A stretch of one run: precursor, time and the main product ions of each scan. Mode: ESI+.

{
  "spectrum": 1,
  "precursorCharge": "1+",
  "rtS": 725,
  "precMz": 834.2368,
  "peak_list": [[91.057, 0.27], [149.044, 0.19], [167.055, 0.51], [221.082, 0.16], [225.042, 0.26], [239.094, 0.86], [240.095, 0.23], [241.091, 0.21], [285.007, 0.19], [299.060, 1.00], [300.061, 0.36], [301.057, 0.42], [303.018, 0.17], [344.973, 0.14], [355.068, 0.83], [356.069, 0.35], [357.066, 0.51], [359.027, 0.49], [360.027, 0.22], [361.024, 0.28], [373.079, 0.15], [420.992, 0.13]]
}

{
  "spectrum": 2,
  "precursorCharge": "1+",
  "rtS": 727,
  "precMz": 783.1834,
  "peak_list": [[57.982, 0.01], [87.019, 0.04], [125.879, 0.01], [171.096, 0.01], [201.109, 0.02], [230.264, 0.02], [252.075, 0.02], [386.436, 0.02], [499.491, 0.02], [650.121, 0.02], [783.181, 1.00]]
}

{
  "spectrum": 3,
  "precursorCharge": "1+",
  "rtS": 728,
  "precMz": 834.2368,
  "peak_list": [[91.057, 0.24], [149.044, 0.16], [167.055, 0.56], [221.083, 0.13], [225.042, 0.29], [239.094, 0.88], [240.095, 0.22], [241.091, 0.22], [285.008, 0.16], [299.060, 1.00], [300.061, 0.39], [301.058, 0.42], [303.018, 0.13], [344.974, 0.14], [355.068, 0.84], [356.069, 0.42], [357.067, 0.59], [359.027, 0.43], [360.028, 0.22], [361.025, 0.30], [373.079, 0.18], [375.078, 0.12]]
}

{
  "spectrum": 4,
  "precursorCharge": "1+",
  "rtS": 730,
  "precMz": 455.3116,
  "peak_list": [[105.971, 0.01], [112.014, 0.01], [141.126, 0.04], [146.943, 0.01], [160.188, 0.01], [171.006, 0.02], [189.016, 0.02], [199.052, 0.01], [225.176, 0.01], [251.840, 0.01], [315.155, 0.17], [329.136, 0.02], [329.174, 0.07], [337.136, 0.01], [340.962, 0.01], [348.011, 0.01], [371.186, 0.01], [385.205, 0.01], [411.294, 0.01], [418.714, 0.01], [455.317, 1.00]]
}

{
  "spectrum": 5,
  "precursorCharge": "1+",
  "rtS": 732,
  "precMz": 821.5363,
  "peak_list": [[313.236, 0.08], [509.306, 1.00], [549.336, 0.40], [821.534, 0.53]]
}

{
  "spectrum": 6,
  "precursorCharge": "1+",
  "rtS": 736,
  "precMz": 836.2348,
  "peak_list": [[91.057, 0.37], [149.045, 0.21], [167.055, 0.70], [169.051, 0.22], [225.042, 0.24], [227.039, 0.20], [239.094, 0.90], [240.095, 0.37], [241.091, 0.55], [299.060, 0.83], [300.061, 0.50], [301.058, 0.90], [302.058, 0.23], [355.068, 0.55], [356.068, 0.44], [357.066, 1.00], [358.067, 0.40], [359.029, 0.25], [359.069, 0.30], [360.026, 0.29], [361.024, 0.46], [375.075, 0.25]]
}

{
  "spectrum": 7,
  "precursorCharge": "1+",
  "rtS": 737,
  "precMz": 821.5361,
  "peak_list": [[61.038, 0.02], [295.186, 0.02], [313.236, 0.07], [509.305, 1.00], [510.308, 0.05], [549.336, 0.42], [821.533, 0.56]]
}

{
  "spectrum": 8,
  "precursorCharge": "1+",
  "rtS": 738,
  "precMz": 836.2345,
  "peak_list": [[91.057, 0.34], [167.055, 0.68], [169.051, 0.20], [225.042, 0.23], [239.094, 0.85], [240.094, 0.42], [241.091, 0.47], [285.007, 0.22], [299.060, 0.84], [300.060, 0.53], [301.058, 0.76], [302.058, 0.23], [355.068, 0.56], [356.068, 0.50], [357.066, 1.00], [358.067, 0.37], [359.028, 0.27], [359.066, 0.23], [360.026, 0.26], [361.024, 0.50], [362.025, 0.19], [375.076, 0.21]]
}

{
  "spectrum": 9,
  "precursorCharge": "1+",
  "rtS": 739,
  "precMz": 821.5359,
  "peak_list": [[267.036, 0.02], [302.764, 0.03], [313.237, 0.07], [315.285, 0.02], [442.724, 0.03], [509.305, 1.00], [549.336, 0.42], [821.535, 0.58]]
}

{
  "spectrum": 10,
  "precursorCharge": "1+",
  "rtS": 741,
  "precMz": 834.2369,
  "peak_list": [[91.057, 0.26], [149.044, 0.16], [167.055, 0.59], [221.083, 0.15], [225.042, 0.27], [239.094, 0.86], [240.094, 0.25], [241.091, 0.20], [285.008, 0.18], [299.060, 1.00], [300.061, 0.35], [301.058, 0.44], [303.018, 0.12], [344.974, 0.12], [355.068, 0.83], [356.069, 0.41], [357.066, 0.58], [359.027, 0.42], [360.027, 0.19], [361.025, 0.31], [373.079, 0.18], [375.076, 0.12]]
}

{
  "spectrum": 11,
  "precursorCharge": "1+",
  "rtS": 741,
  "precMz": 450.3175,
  "peak_list": [[50.035, 0.04], [358.306, 0.20], [360.322, 1.00], [404.311, 0.09], [450.317, 0.97]]
}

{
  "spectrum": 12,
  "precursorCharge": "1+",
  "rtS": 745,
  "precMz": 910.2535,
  "peak_list": [[91.057, 0.42], [167.054, 0.63], [169.051, 0.18], [225.042, 0.40], [226.044, 0.27], [227.039, 0.23], [239.094, 0.99], [240.095, 0.38], [241.091, 0.64], [285.008, 0.17], [299.061, 0.59], [300.059, 0.47], [301.058, 0.56], [302.059, 0.20], [355.068, 0.43], [356.066, 0.33], [357.067, 0.67], [359.026, 0.75], [360.027, 0.54], [361.024, 1.00], [362.024, 0.42], [363.025, 0.25]]
}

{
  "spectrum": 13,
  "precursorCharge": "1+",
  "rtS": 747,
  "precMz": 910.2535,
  "peak_list": [[91.057, 0.33], [167.054, 0.71], [169.052, 0.20], [225.042, 0.49], [227.040, 0.21], [239.094, 0.94], [240.094, 0.42], [241.090, 0.46], [285.011, 0.17], [287.006, 0.21], [299.060, 0.53], [300.060, 0.47], [301.057, 0.53], [355.067, 0.38], [356.069, 0.35], [357.066, 0.54], [358.067, 0.24], [359.028, 0.71], [360.026, 0.49], [361.025, 1.00], [362.025, 0.38], [363.021, 0.25]]
}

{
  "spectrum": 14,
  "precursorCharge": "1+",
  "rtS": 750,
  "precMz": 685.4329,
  "peak_list": [[670.408, 0.01], [685.433, 1.00]]
}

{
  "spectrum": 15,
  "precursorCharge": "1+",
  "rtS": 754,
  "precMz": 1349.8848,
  "peak_list": [[60.981, 0.06], [67.949, 0.05], [115.018, 0.07], [141.172, 0.06], [195.894, 0.06], [214.810, 0.07], [227.839, 0.06], [309.930, 0.06], [439.101, 0.07], [475.992, 0.06], [489.549, 0.07], [600.941, 0.07], [615.473, 0.06], [685.434, 0.49], [686.434, 1.00], [687.438, 0.56], [727.461, 0.07], [895.719, 0.07], [1271.552, 0.06]]
}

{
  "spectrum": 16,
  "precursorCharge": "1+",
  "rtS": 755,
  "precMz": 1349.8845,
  "peak_list": [[52.076, 0.05], [53.027, 0.04], [53.030, 0.05], [87.124, 0.06], [182.845, 0.08], [236.793, 0.05], [256.179, 0.05], [330.860, 0.05], [439.076, 0.05], [477.892, 0.05], [483.388, 0.05], [544.672, 0.05], [603.930, 0.05], [607.375, 0.10], [685.433, 0.52], [686.434, 1.00], [687.437, 0.51], [781.343, 0.06], [829.814, 0.05], [880.893, 0.05], [1126.196, 0.05], [1184.857, 0.06]]
}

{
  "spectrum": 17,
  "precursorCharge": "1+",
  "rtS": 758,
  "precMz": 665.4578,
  "peak_list": [[90.996, 0.03], [103.991, 0.03], [133.039, 0.03], [140.030, 0.03], [163.800, 0.05], [196.231, 0.03], [206.961, 0.03], [225.111, 0.03], [251.781, 0.03], [318.061, 0.03], [337.967, 0.03], [432.232, 0.03], [440.206, 0.14], [441.206, 0.15], [495.265, 0.16], [496.267, 0.67], [496.332, 0.03], [497.270, 1.00], [552.330, 0.17], [553.332, 0.38], [592.358, 0.03], [603.734, 0.03]]
}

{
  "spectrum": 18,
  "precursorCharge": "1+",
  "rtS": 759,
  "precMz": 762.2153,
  "peak_list": [[91.057, 0.39], [167.054, 0.67], [168.055, 0.18], [169.051, 0.23], [225.042, 0.24], [227.038, 0.18], [239.094, 0.40], [240.094, 0.21], [241.091, 0.27], [299.060, 0.80], [300.061, 0.60], [301.058, 1.00], [302.058, 0.30], [303.055, 0.22], [346.972, 0.19], [357.066, 0.23], [359.026, 0.27], [360.027, 0.34], [361.025, 0.76], [362.024, 0.27], [363.022, 0.24], [417.032, 0.19]]
}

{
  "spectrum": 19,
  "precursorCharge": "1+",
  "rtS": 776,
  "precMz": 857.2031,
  "peak_list": [[95.132, 0.03], [99.090, 0.01], [105.012, 0.02], [105.967, 0.01], [124.884, 0.01], [182.843, 0.01], [194.949, 0.01], [247.120, 0.01], [366.786, 0.01], [388.955, 0.02], [412.316, 0.02], [500.235, 0.01], [551.501, 0.01], [588.305, 0.01], [647.646, 0.01], [731.305, 0.01], [731.438, 0.01], [857.202, 1.00]]
}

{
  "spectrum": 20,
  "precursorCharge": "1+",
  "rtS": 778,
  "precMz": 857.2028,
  "peak_list": [[56.068, 0.02], [82.114, 0.02], [125.023, 0.02], [158.109, 0.02], [162.825, 0.02], [182.148, 0.02], [206.861, 0.02], [229.236, 0.02], [314.882, 0.02], [340.307, 0.02], [389.108, 0.02], [446.417, 0.02], [507.051, 0.02], [524.242, 0.02], [530.109, 0.02], [581.286, 0.02], [595.798, 0.03], [677.965, 0.02], [762.538, 0.02], [857.201, 1.00]]
}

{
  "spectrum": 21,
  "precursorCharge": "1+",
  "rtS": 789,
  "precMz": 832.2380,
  "peak_list": [[73.916, 0.03], [91.057, 0.20], [114.072, 0.05], [149.043, 0.11], [167.055, 0.35], [221.083, 0.09], [225.042, 0.26], [227.020, 0.07], [239.094, 0.74], [268.977, 0.07], [281.050, 0.11], [285.008, 0.21], [286.988, 0.06], [295.103, 0.05], [299.060, 1.00], [303.019, 0.12], [344.975, 0.15], [355.068, 0.98], [359.027, 0.53], [373.080, 0.23], [415.033, 0.15], [418.992, 0.13]]
}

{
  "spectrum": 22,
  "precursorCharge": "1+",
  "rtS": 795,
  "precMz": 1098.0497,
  "peak_list": [[51.065, 0.05], [118.016, 0.06], [134.123, 0.07], [174.161, 0.07], [273.292, 0.06], [364.711, 0.06], [392.792, 0.06], [449.028, 0.06], [559.512, 0.55], [560.518, 1.00], [561.519, 0.49], [585.269, 0.06], [652.336, 0.06], [681.547, 0.07], [793.288, 0.07], [917.182, 0.09]]
}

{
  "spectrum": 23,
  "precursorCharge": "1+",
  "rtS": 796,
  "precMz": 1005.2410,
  "peak_list": [[53.966, 0.03], [55.936, 0.03], [86.952, 0.03], [91.070, 0.03], [113.082, 0.03], [202.813, 0.03], [220.044, 0.03], [234.161, 0.03], [324.007, 0.03], [358.364, 0.03], [391.966, 0.03], [403.336, 0.03], [425.051, 0.03], [778.589, 0.03], [1005.237, 1.00]]
}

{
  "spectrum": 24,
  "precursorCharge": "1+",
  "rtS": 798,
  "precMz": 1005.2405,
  "peak_list": [[50.931, 0.03], [56.941, 0.03], [69.975, 0.03], [72.928, 0.04], [84.120, 0.03], [98.978, 0.03], [123.157, 0.03], [126.037, 0.03], [141.976, 0.03], [166.910, 0.04], [271.934, 0.03], [274.862, 0.03], [424.901, 0.03], [592.948, 0.03], [598.490, 0.03], [612.281, 0.03], [612.367, 0.03], [630.394, 0.03], [959.510, 0.04], [1005.239, 1.00]]
}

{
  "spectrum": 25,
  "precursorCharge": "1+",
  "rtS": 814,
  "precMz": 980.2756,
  "peak_list": [[91.057, 0.17], [114.073, 0.05], [149.044, 0.13], [167.055, 0.52], [221.083, 0.13], [225.042, 0.36], [227.022, 0.08], [239.094, 0.66], [281.048, 0.10], [285.011, 0.09], [299.061, 1.00], [303.019, 0.10], [341.020, 0.07], [342.999, 0.05], [344.974, 0.16], [355.069, 0.43], [359.027, 0.85], [373.081, 0.08], [415.035, 0.15], [418.998, 0.06], [429.091, 0.08], [740.585, 0.04]]
}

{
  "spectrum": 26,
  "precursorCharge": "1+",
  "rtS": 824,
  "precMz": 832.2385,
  "peak_list": [[91.057, 0.10], [149.044, 0.15], [167.054, 0.36], [186.949, 0.05], [194.237, 0.05], [221.084, 0.10], [225.041, 0.24], [232.879, 0.04], [239.094, 0.64], [268.979, 0.08], [281.051, 0.11], [285.008, 0.22], [299.060, 1.00], [303.020, 0.13], [344.977, 0.11], [355.069, 0.98], [359.027, 0.56], [373.083, 0.15], [415.038, 0.10], [418.996, 0.09], [433.049, 0.04], [530.301, 0.04]]
}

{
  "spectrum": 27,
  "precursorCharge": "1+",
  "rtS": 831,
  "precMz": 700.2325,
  "peak_list": [[91.057, 0.24], [114.073, 0.06], [141.185, 0.06], [167.055, 0.14], [196.841, 0.06], [223.062, 0.23], [225.042, 0.13], [256.812, 0.08], [268.978, 0.08], [281.050, 0.10], [285.010, 0.16], [286.989, 0.06], [299.060, 0.60], [303.022, 0.13], [355.068, 1.00], [359.027, 0.51], [373.079, 0.20], [547.567, 0.06], [611.838, 0.06], [625.119, 0.06], [635.816, 0.06], [673.754, 0.06]]
}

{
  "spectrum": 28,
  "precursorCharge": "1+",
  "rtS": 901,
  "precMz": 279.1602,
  "peak_list": [[75.099, 0.12], [122.997, 0.13], [123.080, 0.12], [141.919, 0.11], [145.958, 0.12], [146.852, 0.11], [149.023, 1.00], [173.095, 0.14], [175.111, 0.11], [177.090, 0.13], [184.205, 0.11], [185.022, 0.11], [191.107, 0.12], [205.084, 0.12], [219.101, 0.19], [233.116, 0.24], [261.109, 0.21], [261.148, 0.31], [266.844, 0.10], [271.819, 0.12], [274.320, 0.11], [279.160, 0.35]]
}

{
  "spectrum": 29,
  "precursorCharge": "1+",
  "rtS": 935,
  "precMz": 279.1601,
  "peak_list": [[55.897, 0.21], [88.865, 0.25], [111.881, 0.22], [133.001, 0.26], [136.937, 0.22], [149.023, 1.00], [154.008, 0.25], [167.033, 0.29], [175.112, 0.23], [191.107, 0.26], [193.858, 0.21], [211.253, 0.21], [219.102, 0.62], [233.118, 0.47], [246.866, 0.25], [261.113, 0.43], [272.892, 0.24], [279.161, 0.59]]
}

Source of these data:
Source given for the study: environmental samples
MS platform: Q Exactive
Material: deep seawater dissolved organic matter
Setting: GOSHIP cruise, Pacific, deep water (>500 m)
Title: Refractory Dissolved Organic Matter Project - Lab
